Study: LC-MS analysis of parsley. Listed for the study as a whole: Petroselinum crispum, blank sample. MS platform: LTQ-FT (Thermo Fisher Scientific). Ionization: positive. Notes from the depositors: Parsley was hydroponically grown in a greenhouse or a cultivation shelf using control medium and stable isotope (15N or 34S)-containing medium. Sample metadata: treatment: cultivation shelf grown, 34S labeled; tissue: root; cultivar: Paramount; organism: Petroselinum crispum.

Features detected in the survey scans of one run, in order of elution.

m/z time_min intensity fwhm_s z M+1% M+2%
145.3661 47.72 2.7e4 17 - - -
644.2119 47.72 2.6e4 17 - - -
649.1123 47.72 2.6e4 11 - - -
360.6217 47.72 2.5e4 17 - - -
216.2802 47.72 2.5e4 17 - - -
262.4552 47.72 2.5e4 17 - - -
118.9048 47.72 2.4e4 14 - - -
297.1689 47.72 2.4e4 17 - - -
187.1445 47.72 2.4e4 17 - - -
171.0094 47.72 2.4e4 17 - - -
100.2288 47.72 2.4e4 22 - - -
360.7422 47.72 2.4e4 17 - - -
297.0870 47.72 2.3e4 17 - - -
155.3307 47.72 2.3e4 17 - - -
118.4614 47.72 2.3e4 22 - - -
324.3343 47.72 2.2e4 22 - - -
171.0908 47.72 2.1e4 17 - - -
155.3878 47.72 2.1e4 17 - - -
155.2636 47.72 2.1e4 17 - - -
145.3154 47.72 1.9e4 17 - - -
118.6708 47.72 1.9e4 17 - - -
163.1064 47.72 1.8e4 15 - - -
100.5690 47.72 1.8e4 17 - - -
100.5932 47.72 1.8e4 17 - - -
163.1074 47.72 1.7e4 17 - - -
650.9408 47.72 1.7e4 28 3 151 -
100.5449 47.72 1.7e4 15 - - -
108.6687 47.72 1.7e4 17 - - -
651.3807 47.72 1.6e4 26 - - -
162.9176 47.76 1.2e5 19 - - -
656.2052 47.76 1.2e5 30 - - -
108.5570 47.76 1.0e5 19 - - -
130.3956 47.76 9.9e4 19 - - -
162.7294 47.76 8.5e4 19 - - -
162.9201 47.76 5.3e4 11 - - -
130.2735 47.76 4.4e4 22 - - -
217.2757 47.76 4.3e4 21 - - -
1293.3581 47.76 4.3e4 17 - - -
144.7929 47.76 4.2e4 17 - - -
118.7711 47.76 4.1e4 9 - - -
118.7375 47.76 4.1e4 14 - - -
216.9410 47.76 3.6e4 21 - - -
118.8046 47.76 3.4e4 11 - - -
641.2406 47.76 3.3e4 14 - - -
118.8381 47.76 3.3e4 10 - - -
186.9784 47.76 3.3e4 14 - - -
661.3829 47.76 3.2e4 17 - - -
260.7918 47.76 3.2e4 19 - - -
162.6060 47.76 3.1e4 12 2 34 -
187.0614 47.76 3.0e4 14 - - -
118.8715 47.76 2.6e4 17 - - -
144.8053 47.76 2.5e4 19 - - -
171.0787 47.76 2.1e4 21 - - -
359.8871 47.76 2.0e4 17 - - -
360.2474 47.76 2.0e4 17 - - -
155.3207 47.76 2.0e4 17 - - -
518.4617 47.76 1.9e4 32 - - -
296.8329 47.76 1.9e4 21 - - -
171.1600 47.76 1.8e4 17 - - -
296.5883 47.76 1.8e4 17 - - -
100.4496 47.76 1.7e4 17 - - -
650.9107 47.76 1.7e4 26 2 80 -
652.2193 47.76 1.7e4 15 - - -
108.5565 47.79 1.0e5 17 - - -
325.3381 47.79 1.0e5 19 - - -
162.7306 47.79 8.6e4 17 - - -
162.8574 47.79 7.9e4 15 - - -
217.2778 47.79 6.7e4 17 3 25 -
646.1588 47.79 6.0e4 18 - - -
641.2969 47.79 5.8e4 11 - - -
656.2261 47.79 5.8e4 23 - - -
260.7517 47.79 5.1e4 15 - - -
435.1058 47.79 5.1e4 17 - - -
641.2538 47.79 5.0e4 22 - - -
216.9432 47.79 4.8e4 22 - - -
162.9804 47.79 4.7e4 17 - - -
162.9816 47.79 4.5e4 17 - - -
130.2333 47.79 4.4e4 22 - - -
1309.3894 47.79 4.2e4 19 1 62 -
186.2323 47.79 4.1e4 19 - - -
162.7318 47.79 4.0e4 17 - - -
108.6125 47.79 3.7e4 16 - - -
653.1910 47.79 3.2e4 22 - - -
118.4364 47.79 3.2e4 26 - - -
519.2099 47.79 3.1e4 30 - - -
100.1991 47.79 3.1e4 26 - - -
517.7157 47.79 3.0e4 34 - - -
144.6443 47.79 3.0e4 19 - - -
185.9865 47.79 2.9e4 26 - - -
964.8184 47.79 2.8e4 40 - - -
217.2845 47.79 2.6e4 12 - - -
962.2381 47.79 2.6e4 36 - - -
1294.3446 47.79 2.6e4 19 - - -
118.4032 47.79 2.6e4 26 - - -
216.9502 47.79 2.5e4 17 - - -
100.1754 47.79 2.4e4 26 - - -
843.0914 47.79 2.4e4 34 - - -
516.9718 47.79 2.4e4 32 - - -
641.2338 47.79 2.3e4 22 - - -
562.0703 47.79 2.3e4 32 - - -
562.9497 47.79 2.3e4 34 - - -
967.4125 47.79 2.2e4 32 - - -
100.2050 47.79 2.1e4 23 - - -
750.2002 47.79 2.1e4 36 - - -
118.4281 47.79 2.1e4 26 - - -
130.2767 47.79 2.1e4 15 - - -
1120.6021 47.79 2.1e4 28 - - -
185.9662 47.79 2.0e4 17 - - -
144.6566 47.79 2.0e4 23 - - -
959.6713 47.79 1.9e4 30 - - -
675.7467 47.79 1.9e4 32 - - -
1124.1032 47.79 1.9e4 26 - - -
677.0182 47.79 1.8e4 34 - - -
561.1936 47.79 1.7e4 34 - - -
646.1371 47.79 1.7e4 13 - - -
748.6391 47.79 1.7e4 34 - - -
100.1813 47.79 1.6e4 26 - - -
1302.2081 47.79 1.6e4 38 - - -
1303.2766 47.79 1.6e4 13 - - -
1127.6265 47.79 1.6e4 28 - - -
650.9604 47.82 8.3e4 8 - - -
651.3481 47.82 7.5e4 26 1 20 -
434.9947 47.82 3.3e4 17 - - -
260.1098 47.82 2.9e4 26 - - -
649.9649 47.82 2.5e4 23 - - -
186.2121 47.82 2.4e4 26 - - -
434.0049 47.82 2.2e4 28 - - -
118.3950 47.82 1.8e4 26 - - -
186.1503 47.85 1.0e5 14 - - -
144.7434 47.85 1.0e5 17 - - -
144.6939 47.85 9.6e4 22 - - -
186.0684 47.85 9.5e4 22 - - -
260.2701 47.85 9.3e4 22 - - -
118.8375 47.85 9.0e4 8 - - -
130.1147 47.85 8.5e4 12 - - -
118.8041 47.85 8.2e4 8 - - -
647.1645 47.85 7.3e4 22 - - -
186.1300 47.85 7.0e4 23 - - -
144.7557 47.85 7.0e4 22 - - -
144.7062 47.85 6.5e4 22 - - -
186.0481 47.85 6.5e4 22 - - -
433.6563 47.85 6.3e4 22 - - -
260.3099 47.85 6.3e4 22 - - -
216.6121 47.85 6.3e4 19 - - -
652.2012 47.85 5.0e4 8 - - -
217.6167 47.85 4.4e4 19 - - -
324.8326 47.85 3.8e4 8 - - -
100.4977 47.85 3.2e4 12 - - -
649.9556 47.85 3.1e4 14 - - -
260.9128 47.85 3.0e4 26 - - -
435.5546 47.85 3.0e4 26 - - -
100.4732 47.85 2.9e4 17 - - -
613.8542 47.85 2.7e4 18 - - -
144.8426 47.85 2.5e4 26 - - -
186.3144 47.85 2.5e4 23 - - -
162.9828 47.85 2.2e4 22 - - -
324.8276 47.85 2.2e4 23 - - -
648.1379 47.85 2.0e4 17 - - -
433.7667 47.88 9.5e4 26 - - -
645.1973 47.88 3.9e4 26 - - -
216.6137 47.88 3.8e4 12 - - -
185.9046 47.88 3.5e4 23 - - -
144.5948 47.88 3.5e4 23 - - -
1313.4625 47.88 3.0e4 12 - - -
1289.4183 47.88 3.0e4 12 - - -
118.3700 47.88 2.9e4 26 - - -
260.5106 47.88 2.8e4 12 - - -
100.2467 47.88 2.7e4 12 - - -
118.5029 47.88 2.6e4 26 - - -
100.1516 47.88 2.5e4 12 - - -
435.4437 47.88 1.9e4 26 - - -
260.9525 47.88 1.9e4 26 - - -
118.4947 47.88 1.8e4 10 - - -
641.2733 47.92 4.7e4 12 - - -
661.3425 47.92 4.6e4 28 - - -
661.2993 47.92 4.4e4 15 - - -
1301.2112 47.92 4.0e4 45 - - -
649.9432 47.92 1.7e4 19 - - -
690.5627 47.92 1.6e4 19 - - -
650.9620 47.95 4.8e4 13 1 31 -
661.3077 47.95 2.9e4 15 1 19 -
186.0302 47.95 1.7e4 8 - - -
656.1908 47.99 7.3e4 9 - - -
641.3145 47.99 4.5e4 17 - - -
641.2863 47.99 3.7e4 11 - - -
767.2655 48.02 3.5e4 13 1 42 -
715.1971 48.02 2.2e4 15 1 27 -
641.3544 48.02 1.9e4 15 - - -
646.2120 48.06 5.5e4 15 - - -
656.1749 48.06 5.0e4 23 - - -
646.2333 48.06 2.0e4 11 - - -
656.1535 48.06 2.0e4 15 - - -
447.1690 48.10 2.8e4 23 2 35 -
535.1136 48.10 1.7e4 13 - - -
753.2857 48.13 2.2e4 24 - - -
746.1112 48.13 1.6e4 17 - - -
682.1494 48.24 8.4e4 13 1 8 -
907.3154 48.24 2.2e4 17 1 42 -
1363.3524 48.31 2.7e4 15 - - -
463.1274 48.31 2.6e4 13 1 17 -
